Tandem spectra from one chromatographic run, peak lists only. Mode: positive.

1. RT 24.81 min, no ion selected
- +++ (30–70 %): 470.2000,495.9000,541.9000,613.7000,665.1000,711.1000,772.7000,798.4000,818.7000,844.5000,880.3000,906.0000
- ++++ (> 70 %): 674.1000,696.3000

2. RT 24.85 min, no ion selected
- ++++ (> 70 %): 506.9000,535.6000,542.9000,578.8000,604.5000,686.4000,696.6000,712.2000,758.2000,784.0000,794.1000,830.0000,912.0000,937.7000

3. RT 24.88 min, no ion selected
- +++ (30–70 %): 477.3000,487.4000,523.3000,549.0000,584.9000,595.1000,677.1000,738.7000,764.4000,846.4000,856.6000,882.2000,928.4000
- ++++ (> 70 %): 577.7000

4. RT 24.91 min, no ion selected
- ++++ (> 70 %): 509.0000,544.9000,555.1000,591.0000,616.6000,673.0000,678.5000,683.1000,719.1000,744.8000,790.9000,873.0000,898.7000,908.8000

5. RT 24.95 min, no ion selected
- +++ (30–70 %): 458.8000,468.9000,515.0000,550.9000,622.8000,632.9000,704.7000,730.4000,750.8000,776.5000,822.6000,848.3000,900.0000
- ++++ (> 70 %): 537.2000

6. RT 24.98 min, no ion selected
- ++++ (> 70 %): 459.6000,485.4000,567.3000,603.2000,618.4000,628.9000,639.0000,664.8000,736.6000,818.6000,864.6000,900.6000,926.3000,946.7000

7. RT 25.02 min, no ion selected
- ++++ (> 70 %): 460.7000,506.8000,552.9000,599.0000,609.2000,644.4000,645.2000,737.4000,763.1000,773.3000,799.1000,809.3000,845.1000,855.2000

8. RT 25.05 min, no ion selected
- +++ (30–70 %): 472.0000,482.2000,507.9000,518.1000,553.9000,610.3000,718.1000,728.2000,753.9000,764.2000,820.4000,892.3000,928.2000
- ++++ (> 70 %): 538.3000

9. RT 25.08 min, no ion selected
- ++++ (> 70 %): 478.1000,488.3000,524.2000,580.6000,637.0000,638.9000,652.6000,673.0000,693.3000,720.1000,775.4000,821.5000,857.5000,949.7000

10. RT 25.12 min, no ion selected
- ++++ (> 70 %): 458.6000,468.8000,561.1000,607.2000,633.0000,664.7000,725.2000,735.3000,761.1000,771.2000,853.3000,879.0000,899.4000,935.4000

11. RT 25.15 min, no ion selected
- +++ (30–70 %): 459.6000,485.3000,577.5000,613.4000,623.7000,633.8000,715.9000,844.1000,880.0000,890.2000,936.3000
- ++++ (> 70 %): 459.1000,525.2000,528.3000

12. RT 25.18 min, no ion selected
- ++++ (> 70 %): 465.7000,475.8000,557.9000,568.1000,604.0000,614.3000,660.4000,670.6000,742.5000,752.7000,768.2000,778.4000,824.6000,834.8000

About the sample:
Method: P264 scan
Run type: blank
Study: Glucose-6-phosphate-dehydrogenase on old peroxisomes maintains self-renewal of epithelial stem cells after asymmetric cell division
